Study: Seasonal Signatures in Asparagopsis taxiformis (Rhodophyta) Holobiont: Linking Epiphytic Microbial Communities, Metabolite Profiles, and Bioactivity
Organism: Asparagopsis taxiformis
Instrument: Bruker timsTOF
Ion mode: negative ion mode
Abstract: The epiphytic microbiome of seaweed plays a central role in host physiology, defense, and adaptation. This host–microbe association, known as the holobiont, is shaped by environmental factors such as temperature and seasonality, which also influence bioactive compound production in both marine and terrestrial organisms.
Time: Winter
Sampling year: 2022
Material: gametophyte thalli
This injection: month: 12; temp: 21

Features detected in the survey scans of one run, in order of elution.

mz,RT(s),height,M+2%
172.9407,47,3.1e3,-
496.6391,47,2.4e3,-
276.8548,47,1.5e3,-
172.9109,47,1.4e3,-
328.7233,52,3.0e3,-
326.7256,52,2.7e3,-
148.9463,52,2.2e3,-
230.8490,52,1.9e3,-
173.0821,52,1.7e3,-
220.9964,52,1.3e3,-
248.8244,53,3.9e3,-
330.7213,53,1.6e3,-
218.0067,54,3.8e3,-
144.9648,54,1.8e3,-
184.8830,54,1.5e3,-
164.9396,54,1.4e3,-
382.8180,54,1.3e3,-
442.6615,56,2.2e3,-
160.9222,57,2.0e3,-
238.9072,57,1.2e3,-
132.9821,58,2.3e3,-
190.9188,59,2.4e3,-
298.9017,59,1.7e3,-
162.9203,59,1.4e3,-
282.8709,60,1.6e3,-
234.9761,61,1.3e3,-
173.0135,63,2.0e3,-
718.3160,65,1.1e3,-
219.9074,68,2.1e3,-
256.8910,70,3.1e3,-
285.8790,72,1.4e3,-
198.9540,73,1.6e3,-
190.8986,81,1.2e3,-
192.8973,81,1.1e3,-
335.8534,82,1.5e3,-
302.7896,82,1.1e3,-
192.8973,83,1.1e3,-
282.8708,85,1.5e3,-
306.8980,85,1.1e3,-
252.8936,89,2.0e3,-
206.9503,89,1.3e3,-
248.7563,90,1.3e3,-
122.0330,92,1.4e3,-
232.8970,95,1.5e3,-
305.8756,95,1.5e3,-
285.8792,96,1.6e3,-
322.8630,98,2.8e3,-
260.8826,99,2.8e3,-
394.8513,100,1.3e3,-
388.8346,101,2.1e3,-
358.8425,113,2.0e3,-
116.9507,114,1.9e3,-
156.9433,117,2.4e3,-
234.9760,119,1.3e3,-
255.2332,120,1.5e3,-
117.9286,122,1.1e3,-
354.8462,123,1.9e3,-
252.8938,124,1.3e3,-
235.9055,125,2.4e3,-
306.8980,126,1.7e3,-
264.9260,128,1.8e3,-
255.2333,130,1.5e3,-
100.9862,132,1.2e3,-
306.8301,133,3.4e3,-
234.9764,135,1.4e3,-
188.9057,138,1.6e3,-
134.9235,143,1.4e3,-
215.8491,152,1.1e3,-
188.9055,153,1.4e3,-
428.8274,153,1.4e3,-
226.8313,153,1.3e3,-
198.9541,158,1.4e3,-
262.9077,160,1.4e3,-
256.8909,162,1.5e3,-
428.8275,167,1.2e3,-
346.8479,170,1.3e3,-
262.9074,181,1.2e3,-
322.8640,187,1.4e3,-
198.9543,187,1.3e3,-
388.8350,189,1.1e3,-
116.9508,194,1.2e3,-
346.8471,201,1.3e3,-
140.9787,204,1.2e3,-
235.9057,208,1.3e3,-
322.8632,211,1.3e3,-
248.8162,213,1.1e3,-
288.8875,219,2.6e3,-
194.9061,220,3.5e3,-
346.8475,220,1.4e3,-
255.2336,230,1.5e3,-
306.8978,234,1.8e3,-
276.8189,235,4.0e3,-
272.8232,236,3.1e3,-
144.9756,236,1.3e3,-
328.8800,241,3.7e3,-
372.8232,242,3.4e3,-
394.8512,250,3.4e3,-
262.9078,251,1.5e3,-
174.9924,251,1.2e3,-
440.8608,252,1.2e3,-
204.9710,253,1.2e3,-
418.6786,255,3.0e3,-
416.6805,255,2.2e3,-
195.0665,256,1.7e3,-
386.8548,256,1.6e3,-
420.1873,257,3.3e3,-
420.6768,258,2.5e3,-
255.2334,258,1.3e3,-
346.8468,258,1.1e3,-
218.8312,259,1.5e3,-
280.0469,261,2.2e3,-
434.8445,263,1.9e3,-
264.9256,264,1.3e3,-
466.6648,265,4.2e3,-
464.6668,266,3.8e3,-
468.6634,266,1.9e3,-
150.9222,266,1.5e3,-
462.6687,268,1.5e3,-
500.8155,268,1.4e3,-
322.7578,273,2.3e3,-
268.8282,275,1.4e3,-
320.7598,276,2.1e3,-
440.6627,277,2.6e3,-
442.6607,277,1.8e3,-
165.0558,277,1.5e3,-
438.6649,277,1.5e3,-
378.7470,282,3.5e3,-
426.7505,282,2.5e3,-
368.9172,282,2.5e3,-
221.1188,282,1.9e3,-
366.9197,282,1.5e3,-
390.7477,282,1.4e3,-
388.7495,282,1.4e3,-
304.8315,283,3.5e3,-
470.6735,283,2.3e3,-
302.8337,283,2.3e3,-
346.8436,283,2.2e3,-
486.6674,283,1.9e3,-
472.6708,283,1.8e3,-
424.7529,283,1.6e3,-
362.7336,283,1.6e3,-
380.7451,285,3.7e3,-
484.6711,285,1.4e3,-
366.7295,286,4.3e3,-
306.8290,286,2.0e3,-
368.7270,286,1.9e3,-
376.7490,287,1.6e3,-
312.8232,287,1.5e3,-
307.1554,287,1.5e3,-
242.1767,289,2.7e3,-
248.9233,289,2.1e3,-
314.8162,289,1.8e3,-
136.0167,289,1.8e3,-
316.8146,290,1.5e3,-
233.9421,291,1.3e3,-
253.1450,292,3.2e3,-
209.1548,293,3.9e3,-
500.6835,295,1.4e3,-
591.6125,296,2.8e3,-
589.6153,296,2.0e3,-
342.9013,297,3.0e3,-
340.9032,297,2.0e3,-
276.8195,297,1.8e3,-
332.7185,297,1.7e3,-
324.7278,298,4.3e3,-
144.9649,298,1.8e3,-
344.9000,298,1.4e3,-
224.0572,298,1.3e3,-
274.8215,299,1.6e3,-
538.6996,300,3.2e3,-
536.7015,300,2.1e3,-
540.6977,300,1.9e3,-
430.8290,300,1.7e3,-
652.5966,302,2.5e3,-
650.5982,302,2.4e3,-
154.1238,302,2.4e3,-
593.6113,302,2.1e3,-
181.1598,302,1.9e3,-
414.6832,302,1.8e3,-
180.8423,304,1.9e3,-
570.6895,305,3.1e3,-
568.6918,305,2.8e3,-
572.6875,305,2.6e3,-
514.7452,305,1.6e3,-
222.0773,306,2.0e3,-
299.0448,308,2.3e3,-
138.9407,309,1.8e3,-
348.7363,311,2.0e3,-
346.7392,312,1.6e3,-
611.5819,315,2.3e3,-
261.0600,316,3.6e3,-
301.0525,316,2.0e3,-
178.8444,316,1.8e3,-
241.0754,316,1.8e3,-
238.7543,317,1.8e3,-
240.7522,317,1.6e3,-
240.0791,322,3.8e3,-
444.6494,322,3.6e3,-
221.0675,322,3.5e3,-
368.7186,322,2.1e3,-
334.8246,325,4.0e3,-
476.7485,325,2.8e3,-
480.7441,325,2.6e3,-
500.1242,325,2.4e3,-
366.7218,325,1.6e3,-
330.8289,326,3.7e3,-
498.1269,326,2.4e3,-
480.1744,326,2.0e3,-
546.1129,326,1.9e3,-
118.9117,326,1.3e3,-
484.6713,327,3.5e3,-
598.6850,329,4.1e3,-
480.6758,329,3.7e3,-
600.6829,329,2.7e3,-
596.6871,329,2.6e3,-
318.7615,329,1.5e3,-
268.8278,329,1.4e3,-
464.6663,330,3.7e3,-
448.7520,330,2.7e3,-
456.6754,330,2.6e3,-
446.7545,330,2.3e3,-
480.6582,332,3.8e3,-
202.0509,332,3.5e3,-
478.6609,332,2.4e3,-
334.7577,332,2.0e3,-
296.7603,334,2.3e3,-
520.6705,334,2.1e3,-
351.2186,334,1.8e3,-
494.7317,334,1.8e3,-
478.7199,334,1.6e3,-
382.8237,335,2.2e3,-
386.8192,335,1.9e3,-
456.6591,335,1.5e3,-
476.7216,335,1.4e3,-
564.6827,336,4.1e3,-
254.1037,336,4.0e3,-
568.6752,336,2.8e3,-
522.6703,336,2.7e3,-
570.6740,336,2.0e3,-
408.8392,336,1.7e3,-
648.6005,336,1.7e3,-
478.7626,336,1.5e3,-
428.7444,336,1.5e3,-
442.6779,337,2.0e3,-
161.1005,337,1.6e3,-
480.7609,337,1.3e3,-
556.6913,338,2.9e3,-
566.6780,338,2.2e3,-
496.7294,338,2.1e3,-
308.8410,338,2.0e3,-
502.6441,338,1.8e3,-
546.6722,338,1.8e3,-
416.8428,338,1.4e3,-
208.0615,339,2.3e3,-
546.6371,339,2.1e3,-
658.6232,339,1.8e3,-
559.6931,339,1.4e3,-
384.8213,341,3.6e3,-
494.6323,341,3.4e3,-
396.6723,341,3.2e3,-
416.6807,341,2.4e3,-
420.6766,341,2.3e3,-
727.5248,341,2.2e3,-
544.6389,341,2.2e3,-
414.6830,341,1.6e3,-
312.8244,341,1.3e3,-
195.1392,342,4.0e3,-
310.8390,342,3.7e3,-
239.1291,342,3.6e3,-
404.6637,342,2.5e3,-
486.6238,342,1.5e3,-
536.6833,343,4.2e3,-
334.8568,343,3.7e3,-
252.7518,343,2.7e3,-
312.8364,343,2.4e3,-
664.4934,345,3.7e3,-
250.7542,345,2.7e3,-
353.2341,345,1.7e3,-
676.6318,346,3.8e3,-
678.6293,346,3.8e3,-
674.6349,346,2.2e3,-
456.6583,346,2.2e3,-
174.0561,346,2.2e3,-
666.4915,346,2.1e3,-
654.5089,346,2.0e3,-
680.6279,346,1.9e3,-
656.5058,346,1.7e3,-
718.5246,346,1.6e3,-
530.6774,348,4.1e3,-
524.6337,348,3.8e3,-
526.6314,348,3.0e3,-
522.6356,348,2.9e3,-
246.9431,348,1.2e3,-
383.8395,349,4.2e3,-
322.7576,349,3.2e3,-
390.7480,349,2.1e3,-
324.7553,349,1.4e3,-
450.8240,350,3.1e3,-
522.6857,350,2.4e3,-
524.6837,351,3.7e3,-
320.7596,351,3.3e3,-
444.8302,351,2.8e3,-
372.8749,351,2.8e3,-
431.0478,351,2.2e3,-
204.9711,351,1.2e3,-
466.6619,352,3.7e3,-
470.6558,352,2.8e3,-
546.5914,352,2.6e3,-
144.9649,352,1.7e3,-
121.0298,352,1.3e3,-
592.5799,353,2.1e3,-
594.5784,353,2.0e3,-
548.5893,353,2.0e3,-
471.6513,353,1.9e3,-
100.9859,354,2.3e3,-
188.9056,354,1.4e3,-
342.8475,355,3.3e3,-
496.6885,355,2.5e3,-
350.8706,355,2.0e3,-
566.6946,355,1.2e3,-
338.8517,356,3.6e3,-
504.6802,356,2.4e3,-
440.8610,356,2.4e3,-
285.1502,356,2.2e3,-
420.7577,356,1.7e3,-
516.6447,356,1.5e3,-
363.1819,358,4.1e3,-
423.2032,358,2.6e3,-
648.6003,358,2.1e3,-
554.6773,358,2.0e3,-
305.8427,358,2.0e3,-
514.6473,358,1.7e3,-
550.6810,358,1.6e3,-
646.6005,358,1.4e3,-
652.5971,358,1.3e3,-
167.1078,359,3.6e3,-
442.6780,359,3.4e3,-
492.8155,359,3.2e3,-
496.8125,359,3.1e3,-
552.6793,359,2.7e3,-
650.5982,359,2.2e3,-
290.7667,359,2.2e3,-
244.9063,359,1.9e3,-
301.8469,359,1.5e3,-
434.8445,359,1.3e3,-
638.5982,360,3.6e3,-
642.5940,360,2.1e3,-
444.6753,360,2.0e3,-
476.8708,363,4.3e3,-
255.1603,363,2.1e3,-
446.8444,363,2.0e3,-
684.9535,363,1.4e3,-
567.6909,364,4.1e3,-
640.5959,364,3.3e3,-
516.6582,364,2.5e3,-
280.8282,364,2.2e3,-
452.8392,364,2.0e3,-
514.6604,364,1.7e3,-
636.5986,365,2.0e3,-
510.6696,365,1.8e3,-
506.8324,365,1.6e3,-
420.6598,365,1.5e3,-
126.0322,366,3.4e3,-
218.9314,366,3.2e3,-
183.1391,366,2.5e3,-
209.1549,366,2.3e3,-
416.7212,366,2.2e3,-
140.9783,368,2.9e3,-
211.1704,368,2.5e3,-
712.5177,368,1.6e3,-
714.5170,368,1.4e3,-
732.9394,369,2.2e3,-
280.9589,370,4.3e3,-
299.1630,370,2.6e3,-
498.8261,370,2.5e3,-
494.8297,370,2.1e3,-
522.6695,370,2.0e3,-
180.8421,370,1.4e3,-
178.8440,372,1.6e3,-
522.6898,373,4.3e3,-
252.8334,373,3.7e3,-
296.8229,373,3.5e3,-
300.8188,373,3.5e3,-
518.6945,373,3.4e3,-
418.6615,373,1.3e3,-
340.7509,375,1.6e3,-
642.5577,376,3.7e3,-
644.5545,376,3.5e3,-
244.8280,376,2.3e3,-
194.9062,376,1.8e3,-
352.2133,378,3.6e3,-
162.9602,378,2.7e3,-
345.1708,378,2.0e3,-
204.9134,379,2.8e3,-
246.8987,379,1.2e3,-
259.1919,380,4.1e3,-
254.9167,380,2.6e3,-
592.6095,380,2.0e3,-
620.5611,380,1.9e3,-
594.6089,380,1.7e3,-
